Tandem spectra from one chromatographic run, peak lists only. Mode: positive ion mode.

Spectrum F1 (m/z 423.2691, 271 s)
strong (>30%): 405.274 347.265 365.263
medium (5-30%): 302.243 258.225 329.209 295.190 363.164 213.169 349.432 378.425 233.184 391.329 406.247 301.283 292.362 137.058 309.198 414.950 149.020 251.279 157.114

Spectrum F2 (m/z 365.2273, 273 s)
strong (>30%): 320.218
medium (5-30%): 307.093 347.233 305.160 292.212 265.162
weak (<5%): 348.296 319.350 277.262 291.105 329.173 174.163 321.356 251.125 137.044 127.019 192.979 235.110 163.077 182.915 179.092 245.083

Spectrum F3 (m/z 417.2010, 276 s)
strong (>30%): 123.042 329.158 255.120 195.099 211.094 197.079 181.084 137.058
medium (5-30%): 269.136 285.132 237.110 343.173 225.110 183.063 197.115 138.065 213.110 271.116 209.116 297.130 139.074 255.159

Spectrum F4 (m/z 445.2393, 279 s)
strong (>30%): 371.195 195.015 253.105 313.147 311.195
medium (5-30%): 385.233 181.006 255.057 239.061 429.188 136.959 183.056 197.027 237.057 297.157 353.219 329.058 427.268 428.378
weak (<5%): 387.216 122.938 295.223

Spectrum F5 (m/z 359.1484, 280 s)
strong (>30%): 251.084 267.083 249.085 341.216
medium (5-30%): 91.014 126.963 144.955 97.063 219.075 105.038 231.060 271.264
weak (<5%): 108.992 123.036 195.086 81.044 85.054 211.176 201.057 197.182 129.027 189.147

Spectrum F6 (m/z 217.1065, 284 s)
strong (>30%): 199.048 173.003 155.003 189.089
medium (5-30%): 175.119 161.056 110.993 129.017 198.211
weak (<5%): 83.088 159.097 200.151 182.144 170.005 142.048 181.086 87.037 85.045 157.170 146.976 138.139 113.073

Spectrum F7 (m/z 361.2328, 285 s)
strong (>30%): 91.054 255.121 155.068 197.079 92.057 269.135 287.147 123.042 229.105
medium (5-30%): 137.058 213.110 195.099 181.084 329.158 183.064 169.084 139.073 93.061 287.100 323.080 341.789 193.119

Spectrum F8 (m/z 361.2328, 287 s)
strong (>30%): 343.136 255.152 287.224 197.016 269.094
medium (5-30%): 344.222 251.141 229.148 154.995 213.182 253.105 211.082 209.146 260.070 329.233 123.005 303.245 268.088 137.038 169.079 297.205 195.088

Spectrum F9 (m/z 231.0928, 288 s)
strong (>30%): 213.104 184.122 203.141 189.119 175.094 185.067 195.138
medium (5-30%): 97.060 173.114 214.200 115.096 149.164 171.167 157.130 133.071 128.087 109.082 222.222 159.123 157.970 125.155 156.096

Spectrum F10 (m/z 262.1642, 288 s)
strong (>30%): 149.060 231.101 247.140 104.993 234.158
medium (5-30%): 203.105 134.048 228.893 140.988 235.037 154.046

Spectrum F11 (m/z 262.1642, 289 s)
strong (>30%): 227.004 244.114 127.009
medium (5-30%): 217.158 245.151 185.145 234.144 112.980 99.043 203.084 95.016 97.095 167.121 191.148 171.144 149.010 231.088 188.106 247.170
weak (<5%): 177.968 151.174 137.115

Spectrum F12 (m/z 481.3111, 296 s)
strong (>30%): 405.217 387.234 369.205 423.298
medium (5-30%): 156.962 463.232 215.050 122.956 353.357 181.063 472.786 464.218 371.191
weak (<5%): 295.215 421.211 386.053 99.027 137.072 335.367 408.400 349.239 195.156

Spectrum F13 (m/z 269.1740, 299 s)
strong (>30%): 269.171 209.154
medium (5-30%): 165.164 123.117 195.100 109.101 163.148 233.154 105.033 251.164 139.075 151.148 205.159 95.085 123.081 128.954 140.143 140.107 181.159 153.091 196.170 123.041

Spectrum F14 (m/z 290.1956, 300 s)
strong (>30%): 290.195 169.087 128.953
medium (5-30%): 258.972 272.161 149.059 171.104 142.154 148.855 109.056

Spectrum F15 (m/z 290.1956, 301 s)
strong (>30%): 273.155 171.033 272.190
medium (5-30%): 169.123 245.218 255.181 227.208 258.223 113.112 209.221 231.179 248.141 241.181 271.258 259.223 155.104
weak (<5%): 163.070 223.173 185.087 232.103 114.993 229.083

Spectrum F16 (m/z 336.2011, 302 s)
strong (>30%): 318.202
medium (5-30%): 319.213 278.184 277.110 308.269 252.175 273.215 122.995 321.269 101.091 221.117 99.060 248.109 300.182 253.023 94.956 235.237 148.984 262.157
weak (<5%): 198.092 257.306 112.999

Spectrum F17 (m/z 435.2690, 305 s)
strong (>30%): 372.341 417.322
medium (5-30%): 390.340 377.357 418.354 323.013 335.406 391.035 255.281 361.411 403.325 329.401 354.325
weak (<5%): 399.406 375.248 353.352 363.443 373.232 378.230 315.352 362.396 305.197

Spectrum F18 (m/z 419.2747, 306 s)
strong (>30%): 374.244 100.112
medium (5-30%): 317.197 275.089 128.954 391.270 213.110 197.079 255.120 167.008 363.172 271.150 345.187 313.161 387.197 149.023 292.202 181.083 195.098 289.198 123.041 197.113

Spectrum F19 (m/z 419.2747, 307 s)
strong (>30%): 374.209 317.157 363.219 391.294 401.329
medium (5-30%): 275.172 320.204 345.172 402.316 381.115 126.959 211.196 361.283 212.984 313.154 387.246 287.143 100.049 400.671 327.265 410.920 255.136

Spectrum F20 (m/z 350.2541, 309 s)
strong (>30%): 292.202
medium (5-30%): 332.216 318.184 331.221 276.757 100.111 91.058 308.833 287.781 136.133 271.197 140.181 140.988 242.034 93.092 198.932

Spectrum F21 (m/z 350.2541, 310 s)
strong (>30%): 292.239 332.241
medium (5-30%): 333.227 287.273 291.048 131.131 99.083 286.301 318.208 261.288 249.204 263.236 180.196 140.131 266.190 113.023 321.778 305.230 335.326 293.249
weak (<5%): 307.332 262.110

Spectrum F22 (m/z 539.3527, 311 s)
strong (>30%): 215.079 463.349 445.372 481.325 181.066 123.022
medium (5-30%): 521.269 411.248 522.212 157.094 427.273 409.414 137.070 530.535 273.113 179.166 495.064 479.340 506.250 408.787
weak (<5%): 195.074 255.239

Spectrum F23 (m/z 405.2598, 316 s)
strong (>30%): 360.143
medium (5-30%): 387.326 359.186 388.256 327.177 304.168 347.216 342.139 345.193 396.676 331.268 369.126 267.139
weak (<5%): 146.982 253.189 254.053 341.064 251.187 303.161 349.148 320.100 312.322

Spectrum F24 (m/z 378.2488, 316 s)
strong (>30%): 360.228 292.202
medium (5-30%): 332.233
weak (<5%): 304.202 192.110 125.096 209.118 224.242 128.953 201.041 313.771 193.111 275.304 141.124 333.404

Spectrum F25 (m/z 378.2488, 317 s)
strong (>30%): 292.211 360.226
medium (5-30%): 361.211 304.285 211.138 99.029
weak (<5%): 343.239 210.139 209.146 315.251 97.100 278.078 125.003 333.312 293.027 267.267 111.061 262.153 129.002 164.998 276.133 342.248

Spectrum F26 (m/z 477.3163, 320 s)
strong (>30%): 459.457 421.247 460.387 365.300 419.474 378.239 401.179 271.215 403.272
medium (5-30%): 367.331 417.482 345.325 255.204 383.239 213.132 251.268 285.258 385.355 329.292 445.283 327.328 468.792

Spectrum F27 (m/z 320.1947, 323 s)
strong (>30%): 302.221 303.164 237.151
medium (5-30%): 301.292 246.162 98.988 285.124 227.251 96.994 139.086 123.020 195.142 236.210 245.134 115.008 113.047 157.042 163.152 267.223 235.202 127.101 219.125

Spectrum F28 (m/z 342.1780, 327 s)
strong (>30%): 325.292 324.349 297.347 279.225
medium (5-30%): 307.211 281.199 123.096 310.334 258.297 197.175 327.283 212.103 254.170 239.226 91.064 235.133 92.067 118.131 283.174 267.207 261.292 194.232

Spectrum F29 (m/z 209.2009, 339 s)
strong (>30%): 191.118 149.019 122.993
medium (5-30%): 135.055 151.080 163.192 173.153 181.151
weak (<5%): 133.017 113.069 153.126 165.013 87.014 127.161 147.045 121.151 137.104 109.143 177.133 125.060 97.058 139.031

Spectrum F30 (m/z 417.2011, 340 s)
strong (>30%): 399.288 381.137 372.298 357.237 329.288 343.174 359.172
medium (5-30%): 313.283 356.333 398.451 269.207 255.072 340.286 385.306 371.246 211.116 195.119 408.860 292.284 324.227 382.221 345.095

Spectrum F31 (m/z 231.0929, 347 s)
strong (>30%): 203.138 175.112 213.119 189.110 214.193
medium (5-30%): 185.087 149.087 187.209 159.145 109.047 171.111 135.181 173.166 195.107 105.033 145.066
weak (<5%): 161.204 169.084 137.168 215.089 216.225 133.929

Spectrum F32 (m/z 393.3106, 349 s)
strong (>30%): 376.329 320.248 293.230
medium (5-30%): 292.205 123.019 348.263 375.279 254.151 294.202
weak (<5%): 333.273 319.215 335.270 374.312 291.321 347.249 377.171 140.063 330.386 357.318 349.226

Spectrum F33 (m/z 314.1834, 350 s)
strong (>30%): 297.133 296.280 269.167 254.255
medium (5-30%): 197.074 240.146 255.153 236.241 137.055 216.129 123.102 279.186 261.054 182.117 140.103 138.012 256.118 270.153 198.114 181.180 168.119 239.216

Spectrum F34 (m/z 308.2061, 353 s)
strong (>30%): 290.175 266.989 252.089 252.050 290.209
medium (5-30%): 128.953 149.060 140.107 230.893 113.060 101.059 279.029 133.837 303.713 215.950

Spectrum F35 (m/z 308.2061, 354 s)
strong (>30%): 290.149 291.219
medium (5-30%): 248.235 262.216 250.167 252.194 263.138 272.313 273.173 224.166 237.117 179.148 101.087 251.153 293.238
weak (<5%): 234.017 149.137 223.131 150.032 279.963 249.229 267.177

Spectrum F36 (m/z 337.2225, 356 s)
strong (>30%): 320.204 292.141 319.162
medium (5-30%): 279.120 277.075 263.112 221.057
weak (<5%): 291.268 305.195 137.023 234.161 123.056 301.214 295.134 181.098 249.186 293.242 179.043 281.208 209.027 309.222 237.194

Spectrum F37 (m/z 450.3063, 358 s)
strong (>30%): 392.251 432.392
medium (5-30%): 433.366 387.349 292.306 391.339 374.281 405.345 415.291 123.027 390.199
weak (<5%): 181.154 365.196 404.422 320.949 441.404 101.021 215.128 377.368 442.352 317.258 351.153

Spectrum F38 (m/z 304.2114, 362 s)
strong (>30%): 286.158 211.056 287.138 269.120 169.119
medium (5-30%): 251.093 237.199 112.956 126.998 124.961 141.046 244.063 215.131 110.945 258.207 151.072 246.086 219.155 230.202 181.138 185.059 220.167

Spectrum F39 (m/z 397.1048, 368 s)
strong (>30%): 379.319 337.276
medium (5-30%): 309.130 378.423 279.238 365.279 361.331 380.339 237.068 339.243 265.225 193.094 307.368 364.312 351.228 388.877 267.249 251.088 211.102 382.297 323.348 209.050

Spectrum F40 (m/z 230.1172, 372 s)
strong (>30%): 213.229 212.216
medium (5-30%): 195.212 211.231 177.160 174.118 202.149 188.238 173.106 201.196 170.121 158.071
weak (<5%): 176.008 198.176 152.109 129.148 101.950 128.156 58.029 175.161 186.194 192.234

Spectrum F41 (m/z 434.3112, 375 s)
strong (>30%): 376.284 416.335 333.204 417.309
medium (5-30%): 389.345 392.276 399.365 374.275 332.234 322.861 390.145 321.084 331.310 415.365 292.205 350.206 371.314 324.964
weak (<5%): 123.133 317.169 99.126 307.357

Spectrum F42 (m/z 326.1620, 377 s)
strong (>30%): 243.052 308.161 219.041 309.159 281.183 298.301
medium (5-30%): 307.267 266.117 311.221 267.144 252.163 290.336 280.233 268.116 291.178 294.195 251.205 284.342 196.026 108.998 238.157 193.091

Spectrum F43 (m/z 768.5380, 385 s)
strong (>30%): 393.215 751.615 392.370 292.230 750.423 377.308 376.340 465.291
medium (5-30%): 683.953 485.170 694.259 686.695 670.482 724.774 523.520 706.409 599.287 759.891 738.254 628.583 398.297 533.199

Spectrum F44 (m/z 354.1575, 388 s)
strong (>30%): 103.015 336.303 175.044 337.304
medium (5-30%): 294.068 318.253 298.148 280.195 335.300 271.137 295.200 296.153 339.313 309.367 319.223 256.303 322.219 253.187 269.034
weak (<5%): 270.002 308.158 279.124

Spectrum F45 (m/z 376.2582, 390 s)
strong (>30%): 293.228 358.308 302.230 209.130
medium (5-30%): 292.247
weak (<5%): 275.204 191.133 173.136 359.324

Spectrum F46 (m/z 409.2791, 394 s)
strong (>30%): 392.271
medium (5-30%): 293.171 292.185 391.262 333.221
weak (<5%): 364.267 361.238 349.323 351.283 335.145 362.311 277.178 237.130 332.167 373.317

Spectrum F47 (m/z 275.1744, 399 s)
strong (>30%): 219.063 257.158 247.127
medium (5-30%): 149.007 233.173 229.132 215.171 218.202 217.139 153.057 231.096 109.001 189.069 228.063 203.167 258.132 177.017 207.176 205.156
weak (<5%): 245.079 201.103 239.226

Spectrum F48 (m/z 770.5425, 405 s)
strong (>30%): 395.275 753.440 394.377 685.197 752.407 377.330 757.563 711.232 466.310 686.220 563.872 727.551 322.897 754.089 544.195
medium (5-30%): 730.123 703.428 517.096 748.753 658.031 740.507 709.102

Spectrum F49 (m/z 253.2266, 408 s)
strong (>30%): 235.142 217.112
medium (5-30%): 225.149 123.018 148.991 195.133 219.098 197.137 193.013 207.082 177.031 211.074 236.069 164.099 175.045 163.083 167.077 165.116
weak (<5%): 206.059 166.053 179.042 113.024

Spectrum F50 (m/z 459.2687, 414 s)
strong (>30%): 403.203 309.207 347.141
medium (5-30%): 459.275 100.112 123.042 310.208 253.141 377.264 255.159 255.120 181.085 341.065 213.113 438.154 197.115 177.037 183.061 189.119 106.992 393.470 178.820

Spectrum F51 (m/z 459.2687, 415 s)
strong (>30%): 403.192 309.206 441.175
medium (5-30%): 255.150 442.266 329.201 360.229 399.173 427.315 310.248 423.121 373.283 400.330 401.279 197.114 377.336 415.054 253.101 339.213 424.109 385.220 374.103

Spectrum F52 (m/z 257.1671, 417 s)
strong (>30%): 239.194 197.103 182.067 183.090 215.079 175.107
medium (5-30%): 169.136 240.174 229.140 221.277 211.156 203.226 225.181 139.077 123.133 109.041 155.143 201.123 127.075 157.131 199.098 137.110

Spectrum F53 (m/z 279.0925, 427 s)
strong (>30%): 261.127 205.002
medium (5-30%): 149.019 221.077 243.124 233.156 219.140 123.060 223.036 203.170 195.049 201.125 139.004 247.102
weak (<5%): 125.056 163.044 193.037 141.013 251.146 165.101 137.097 260.211

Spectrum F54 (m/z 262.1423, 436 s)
strong (>30%): 148.973 245.151 235.081 189.055
medium (5-30%): 217.059 112.956 201.063 177.035 141.031 122.993 175.073
weak (<5%): 203.126 221.133 219.063 227.194 205.153 187.138 207.110 69.056 167.140 147.066 244.277

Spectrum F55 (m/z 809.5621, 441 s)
strong (>30%): 434.300 791.583
medium (5-30%): 723.852 624.618 712.651 603.563 433.276 207.962 376.257 625.584 432.268 650.601 721.943 398.315 725.193 594.440 519.317 693.939 465.420 656.033 790.216 561.287

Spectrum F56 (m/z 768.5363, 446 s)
strong (>30%): 376.289 751.604 393.322
medium (5-30%): 750.160 485.349 750.828 697.258 732.155 725.255 684.183
weak (<5%): 420.941 394.480 293.222 495.423 726.310 505.545 465.382

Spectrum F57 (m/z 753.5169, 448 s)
strong (>30%): 377.263 376.260 378.266
weak (<5%): 613.277 127.001 495.955 221.027 338.687 188.910 519.299 551.055 695.320 618.176 562.811 431.329 332.146 273.139 178.132

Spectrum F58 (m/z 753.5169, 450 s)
strong (>30%): 377.301 378.291 376.306

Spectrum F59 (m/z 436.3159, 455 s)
strong (>30%): 419.276 377.265
medium (5-30%): 209.140 376.334 418.440 378.325
weak (<5%): 417.726 351.172 404.280 380.285

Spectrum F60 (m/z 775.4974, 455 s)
strong (>30%): 399.245 398.241 400.247

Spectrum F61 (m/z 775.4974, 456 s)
strong (>30%): 399.239 400.228 398.237

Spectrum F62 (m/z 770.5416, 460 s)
strong (>30%): 394.239 395.281 753.564 752.833 685.396
medium (5-30%): 693.427 709.634 734.453 507.234 686.392 466.346 398.446 377.378 710.427 376.315 607.562 487.218 727.608 699.349 628.885 671.194 725.302

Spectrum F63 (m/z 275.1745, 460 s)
strong (>30%): 219.082 257.134
medium (5-30%): 218.131 247.246 229.188 215.142 217.150 233.141
weak (<5%): 149.014 191.160 201.122 187.143 189.131 137.034 153.062 177.108 258.188 231.166 239.210 219.879 123.077 135.092

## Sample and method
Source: Homo sapiens
Acquired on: LTQ Orbitrap Velos
Treatment: MERS-CoV delta16 mutant infection
Time: 0 hours
Method: lipidomics, positive mode
Material: Calu-3 2B4 cells
Dataset: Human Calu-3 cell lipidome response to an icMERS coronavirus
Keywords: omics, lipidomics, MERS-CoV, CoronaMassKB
